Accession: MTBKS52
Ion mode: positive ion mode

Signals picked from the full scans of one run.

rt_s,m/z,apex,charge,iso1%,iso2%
257,1211.270,1.1e2,-,-,-
258,433.100,6.0e2,1,26,-
258,649.064,1.7e2,1,32,-
258,597.895,1.5e2,-,-,-
261,480.208,1.2e3,1,29,-
263,757.174,5.8e3,1,39,12
263,565.138,3.5e2,1,27,-
263,179.065,1.1e2,-,-,-
265,626.940,1.5e2,-,-,-
265,626.163,5.2e3,1,34,-
265,787.187,4.6e3,1,39,13
265,482.222,7.0e2,-,-,-
265,463.111,3.1e2,1,23,-
265,483.234,1.8e2,-,-,-
265,1302.223,1.0e2,1,100,57
266,626.745,1.4e2,-,-,-
266,678.074,1.4e2,-,-,-
266,629.168,1.3e2,-,-,-
266,1411.330,1.0e2,-,-,-
266,647.140,1.6e2,1,39,-
266,679.072,1.3e2,1,45,-
267,480.209,8.8e2,1,35,-
268,480.206,1.1e3,1,29,-
269,579.153,1.0e2,-,-,-
269,737.056,8.9e1,3,67,-
270,483.228,1.7e2,-,-,-
270,771.195,9.3e1,-,-,-
271,801.198,1.2e2,-,-,-
271,653.113,2.1e2,-,-,-
272,683.126,1.9e3,1,31,-
272,715.117,9.6e1,-,-,-
272,279.164,1.4e2,-,-,-
273,433.100,6.7e2,-,-,-
273,434.109,1.7e2,1,25,-
274,496.205,9.4e1,-,-,-
275,757.176,2.2e2,-,-,-
275,787.189,1.5e2,1,53,23
278,347.158,2.0e2,-,-,-
278,339.063,2.7e2,1,19,-
280,503.175,9.7e2,1,30,9
280,311.118,2.8e2,1,28,-
280,593.132,2.4e2,-,-,-
280,341.130,2.3e2,1,26,-
280,323.120,2.0e2,1,27,-
280,538.216,1.6e2,1,29,-
280,543.168,1.1e2,-,-,-
280,520.179,1.0e2,-,-,-
280,757.174,3.3e2,1,47,-
281,609.161,1.0e2,-,-,-
281,787.186,1.4e2,-,-,-
281,577.141,1.0e2,1,37,-
282,147.039,1.5e2,-,-,-
283,463.109,7.8e2,1,26,-
284,449.095,4.0e2,1,23,-
285,655.172,9.4e1,-,-,-
286,321.053,1.6e2,-,-,-
287,479.106,1.6e2,1,28,-
289,595.156,1.4e2,-,-,-
291,802.207,3.8e3,1,32,8
292,741.180,5.7e3,1,37,12
292,493.119,7.2e2,1,27,7
292,331.071,7.0e2,-,-,-
292,1541.375,1.0e2,1,94,62
293,772.193,6.0e3,1,30,8
293,825.122,9.9e1,1,50,-
294,793.173,1.5e2,-,-,-
294,825.107,1.2e2,1,40,-
295,385.120,1.4e2,-,-,-
295,655.168,5.8e2,1,32,12
297,515.144,2.8e2,1,31,-
297,207.060,1.5e2,-,-,-
298,567.158,1.1e2,-,-,-
300,671.176,1.4e2,1,36,-
301,158.957,9.9e1,-,-,-
302,639.173,1.7e3,1,35,10
303,595.158,1.4e2,-,-,-
304,609.167,1.6e2,1,35,-
306,577.137,9.7e2,1,34,9
307,447.169,2.1e2,-,-,-
307,625.157,4.6e2,1,34,9
308,741.182,8.1e2,1,38,14
308,317.021,1.5e2,-,-,-
309,801.197,2.0e2,1,47,-
309,787.183,9.1e1,1,33,-
309,801.206,2.0e2,1,45,-
310,771.190,7.6e2,1,41,12
311,158.959,9.0e1,-,-,-
315,353.077,3.7e2,1,20,-
316,859.169,9.3e2,1,42,17
318,494.115,1.9e3,-,-,-
318,493.103,4.3e3,-,-,-
318,985.234,1.5e3,1,50,17
318,495.128,5.8e2,-,-,-
319,829.161,2.1e2,1,38,15
319,331.074,1.3e2,-,-,-
319,1038.148,1.1e2,1,85,-
319,492.111,1.2e2,-,-,-
320,214.173,1.8e2,1,15,-
320,463.112,3.9e2,1,32,-
321,845.185,9.0e1,-,-,-
323,158.957,1.1e2,-,-,-
328,659.178,1.5e2,-,-,-
331,831.209,5.3e2,1,44,15
331,745.184,1.1e2,-,-,-
331,493.119,6.6e2,1,27,8
331,331.071,8.7e1,-,-,-
332,515.141,2.5e2,-,-,-
332,759.189,1.1e2,-,-,-
332,719.200,7.7e2,1,35,14
332,754.234,1.1e2,-,-,-
333,689.189,1.1e3,1,37,-
335,801.199,9.8e1,-,-,-
339,659.176,2.3e2,1,37,-
340,801.202,3.8e2,1,46,20
342,567.153,1.1e2,-,-,-
342,771.214,1.1e2,-,-,-
343,689.187,1.2e3,1,35,11
347,411.025,7.1e2,1,19,10
347,331.074,1.4e2,-,-,-
350,579.124,1.5e2,-,-,-
351,557.150,2.5e2,1,38,13
363,699.168,1.2e2,-,-,-
363,659.173,9.9e1,-,-,-
365,659.186,9.2e1,-,-,-
368,689.190,2.5e2,1,34,-
373,557.146,9.0e1,-,-,-
376,557.156,9.1e1,-,-,-
384,763.219,1.5e2,1,33,-
384,158.960,1.1e2,-,-,-
385,796.241,2.6e2,1,49,14
386,801.200,3.2e2,1,42,19
386,761.207,1.2e3,1,39,14
386,557.150,5.5e2,1,33,8
386,796.247,2.7e2,1,49,14
386,873.159,1.0e2,1,54,-
427,331.072,3.8e2,-,-,-
428,275.193,3.6e2,-,-,-
428,351.206,3.6e2,-,-,-
428,195.131,9.7e1,-,-,-
429,527.140,2.2e2,-,-,-
429,293.202,2.0e2,1,27,-
429,364.126,1.3e2,-,-,-
430,710.350,9.8e1,-,-,-
431,293.206,2.1e2,1,26,-
435,527.142,1.4e2,-,-,-
445,158.957,1.4e2,-,-,-
453,353.221,3.8e2,1,24,-
453,195.132,1.7e2,-,-,-
454,295.220,2.4e2,-,-,-
454,277.209,1.5e2,-,-,-
454,714.383,1.4e2,1,66,28
459,598.300,2.1e2,-,-,-
459,197.149,1.3e2,-,-,-
459,599.303,1.4e2,-,-,-
460,161.127,3.1e2,1,19,-
460,269.079,1.0e2,-,-,-
460,179.136,3.8e2,-,-,-
460,483.226,1.1e2,-,-,-
462,482.222,2.1e2,-,-,-
462,269.075,1.0e2,-,-,-
463,238.060,1.2e2,1,19,-
466,279.085,1.1e2,-,-,-
474,549.293,4.6e2,1,33,-
474,301.243,1.1e2,-,-,-
474,531.286,8.6e1,-,-,-
475,607.294,1.3e2,1,48,-
475,301.246,1.1e2,-,-,-
476,567.308,1.8e2,1,41,-
476,638.223,1.5e2,1,63,-
482,301.248,1.1e2,-,-,-
496,158.958,1.4e2,-,-,-
542,418.213,2.6e2,-,-,-
542,790.359,9.4e1,1,51,-
543,387.168,1.1e3,1,30,6
543,409.153,4.1e2,1,28,6
543,404.199,1.9e2,-,-,-
543,105.067,1.5e2,1,15,-
543,267.117,8.6e1,-,-,-
543,795.315,1.7e2,1,53,16
543,466.215,1.2e2,1,32,-
543,121.062,1.0e2,-,-,-
543,796.313,8.5e1,1,31,-
545,432.228,1.9e2,-,-,-
546,410.155,1.1e2,-,-,-
553,410.155,9.3e1,-,-,-
607,158.958,1.2e2,-,-,-
618,381.252,9.4e1,-,-,-
623,520.266,1.5e2,-,-,-
624,518.309,7.1e2,1,33,-
629,353.262,2.3e2,1,26,-
629,694.391,1.1e2,-,-,-
629,700.337,1.0e2,-,-,-
630,699.338,2.9e2,1,33,-
631,335.253,1.0e2,1,30,-
635,476.267,3.4e2,1,29,-
637,520.288,1.4e2,-,-,-
638,518.309,1.0e3,1,34,-
661,527.226,1.0e2,-,-,-
662,277.210,1.3e2,-,-,-
663,333.234,2.6e2,1,27,-
671,579.268,1.5e2,-,-,-
678,353.261,9.4e1,-,-,-
680,487.235,1.3e2,1,36,-
682,478.278,8.7e2,1,29,-
682,487.231,1.5e2,-,-,-
684,522.284,3.4e2,-,-,-
685,487.236,1.5e2,-,-,-
685,520.322,2.0e3,1,32,-
685,335.249,2.3e2,-,-,-
685,542.308,1.1e2,1,32,-
692,537.289,2.4e2,-,-,-
693,353.258,1.6e2,1,28,-
697,337.266,1.1e2,-,-,-
697,579.275,9.0e1,-,-,-
698,579.266,1.0e2,-,-,-
701,353.260,1.3e2,-,-,-
704,522.269,1.4e2,-,-,-
707,337.269,9.0e1,-,-,-
707,337.262,9.0e1,-,-,-
710,335.253,1.3e2,-,-,-
720,335.263,2.5e2,-,-,-
720,402.280,9.3e1,-,-,-
722,489.325,1.3e2,-,-,-
723,440.349,1.3e2,1,32,-
723,445.301,2.3e2,-,-,-
724,357.251,3.7e2,1,23,-
725,379.294,1.3e2,-,-,-
725,484.372,1.2e2,-,-,-
725,396.323,1.0e2,-,-,-
726,313.227,1.8e2,-,-,-
726,401.277,3.8e2,-,-,-
728,415.292,1.2e2,-,-,-
730,454.285,2.4e2,-,-,-
731,497.330,2.5e2,-,-,-
732,371.269,1.2e2,-,-,-
733,496.325,8.2e2,-,-,-
736,522.342,3.5e2,1,33,-
753,522.341,4.0e2,1,30,-
762,473.331,9.5e1,-,-,-
768,429.307,1.3e2,-,-,-
775,385.286,1.0e2,1,26,-
793,457.221,1.2e2,-,-,-
795,337.266,2.4e2,-,-,-
795,417.233,9.8e1,-,-,-
796,417.229,9.3e1,-,-,-
803,311.252,3.6e2,1,23,-
808,312.254,1.1e2,-,-,-
812,311.250,4.5e2,1,24,-
814,505.241,2.7e2,1,27,-
814,465.246,1.8e2,-,-,-
815,465.251,1.7e2,-,-,-
815,447.241,1.3e2,-,-,-
816,539.178,1.1e2,1,32,-
818,312.251,1.2e2,-,-,-
822,447.244,9.3e1,-,-,-
850,335.144,1.8e2,1,23,-
850,279.224,4.8e2,-,-,-
850,280.232,9.6e1,-,-,-
859,539.177,9.4e1,1,32,-
864,539.174,1.1e2,-,-,-
866,465.250,3.1e2,1,31,-
869,447.240,3.2e2,1,29,-
871,539.183,1.1e2,-,-,-
872,539.176,1.1e2,-,-,-
872,541.181,9.4e1,-,-,-
874,541.187,9.6e1,-,-,-
875,505.243,3.1e2,-,-,-
875,311.251,1.2e2,-,-,-
878,256.257,3.0e2,1,22,-
881,638.291,2.4e2,1,27,-
881,637.291,6.6e2,1,34,10
881,659.273,3.0e2,1,38,-
881,654.318,1.3e2,-,-,-
882,313.266,2.3e2,-,-,-
893,282.271,6.1e2,1,27,4
893,313.267,2.2e2,-,-,-
900,507.258,2.7e2,-,-,-
901,337.159,1.9e2,1,25,46
902,376.309,1.1e2,-,-,-
906,308.289,1.0e2,-,-,-
906,141.979,9.9e1,-,-,-
910,111.013,7.5e2,-,-,-
912,112.012,4.0e2,-,-,-
912,100.505,1.9e2,-,-,-
912,139.985,1.7e2,-,-,-
914,141.976,9.9e1,-,-,-
914,111.517,1.3e2,-,-,-
917,140.992,8.7e1,-,-,-
918,143.957,1.2e2,-,-,-
918,536.508,8.9e1,-,-,-
920,593.262,3.1e2,1,44,-
920,559.114,2.3e2,1,47,-
920,594.259,1.3e2,-,-,-
920,184.981,1.1e2,-,-,-
920,561.123,8.8e1,-,-,-
924,184.984,1.0e2,-,-,-
926,590.550,8.5e1,-,-,-
926,566.552,9.5e1,-,-,-
932,566.555,9.5e1,-,-,-
932,594.582,8.6e1,-,-,-
934,538.521,1.1e2,-,-,-
934,608.591,9.6e1,-,-,-
934,592.565,9.1e1,1,50,-
937,550.518,1.2e2,1,41,-
938,580.567,9.9e1,-,-,-
939,566.556,1.2e2,-,-,-
939,576.539,9.5e1,-,-,-
939,522.489,9.3e1,-,-,-
940,564.535,1.2e2,-,-,-
941,566.548,1.3e2,-,-,-
942,384.340,9.6e1,-,-,-
942,406.320,4.7e2,-,-,-
942,338.335,2.6e2,1,30,-
944,540.535,8.9e1,-,-,-
945,554.549,1.0e2,1,42,-
945,524.505,9.5e1,-,-,-
946,550.516,1.1e2,-,-,-
947,550.524,1.1e2,-,-,-
948,407.321,8.8e1,-,-,-
949,395.211,1.4e2,1,27,46
949,576.535,1.2e2,-,-,-
949,620.600,9.1e1,-,-,-
949,564.539,1.2e2,-,-,-
949,590.555,1.2e2,-,-,-
949,618.578,9.8e1,-,-,-
949,634.611,8.9e1,-,-,-
950,552.537,1.4e2,1,42,-
952,622.608,9.1e1,-,-,-
952,568.561,1.1e2,-,-,-
953,562.519,1.0e2,-,-,-
953,406.323,1.2e2,-,-,-
954,550.520,1.0e2,-,-,-
954,634.602,8.9e1,-,-,-
954,608.596,9.7e1,-,-,-
955,566.554,1.3e2,-,-,-
958,622.610,1.0e2,-,-,-
958,576.530,9.9e1,-,-,-
959,284.285,7.3e2,1,24,-
959,632.594,8.8e1,-,-,-
959,285.293,1.7e2,-,-,-
959,590.551,1.2e2,1,45,-
959,608.602,1.1e2,-,-,-
959,636.620,8.9e1,1,56,-
960,566.549,1.2e2,-,-,-
960,536.504,9.5e1,-,-,-
961,618.575,8.5e1,-,-,-
961,250.171,1.4e2,-,-,-
962,250.174,1.3e2,-,-,-
962,538.513,1.0e2,-,-,-
962,311.302,1.1e3,1,19,-
962,293.275,1.8e2,-,-,-
962,578.556,1.2e2,-,-,-
962,332.288,9.1e1,-,-,-
963,310.282,2.1e3,-,-,-
963,619.595,1.0e2,-,-,-
963,222.141,1.2e2,-,-,-
965,592.570,1.2e2,-,-,-
966,604.566,1.1e2,-,-,-
967,568.566,1.1e2,-,-,-
967,636.623,9.5e1,1,52,-
967,562.518,9.1e1,-,-,-
967,564.534,1.2e2,-,-,-
968,536.508,9.0e1,-,-,-
968,630.579,8.9e1,-,-,-
968,566.549,1.2e2,-,-,-
968,608.593,1.2e2,-,-,-
968,618.580,9.6e1,-,-,-
970,582.574,9.4e1,-,-,-
970,580.566,1.3e2,-,-,-
971,310.307,1.1e2,-,-,-
971,552.531,9.7e1,-,-,-
971,632.595,9.5e1,-,-,-
971,634.612,1.1e2,-,-,-
971,540.536,9.0e1,-,-,-
972,336.314,1.1e3,1,32,-
972,319.292,3.3e2,1,33,-
972,290.202,1.4e2,-,-,-
972,606.581,1.2e2,1,55,-
973,578.551,1.3e2,-,-,-
973,582.582,1.0e2,-,-,-
974,622.603,1.0e2,-,-,-
975,576.534,1.1e2,-,-,-
975,582.578,1.0e2,-,-,-
975,636.630,9.5e1,-,-,-
975,226.946,1.0e2,-,-,-
975,610.608,9.4e1,-,-,-
976,552.541,9.8e1,-,-,-
977,633.134,3.2e2,1,59,50
978,604.567,1.1e2,-,-,-
978,632.593,1.0e2,-,-,-
978,568.568,1.1e2,-,-,-
980,608.602,1.1e2,-,-,-
981,552.532,1.1e2,-,-,-
981,648.626,9.6e1,-,-,-
983,618.579,1.0e2,-,-,-
984,620.597,1.1e2,-,-,-
985,634.607,1.1e2,-,-,-
986,620.588,9.4e1,-,-,-
988,590.551,9.4e1,-,-,-
988,566.556,1.0e2,-,-,-
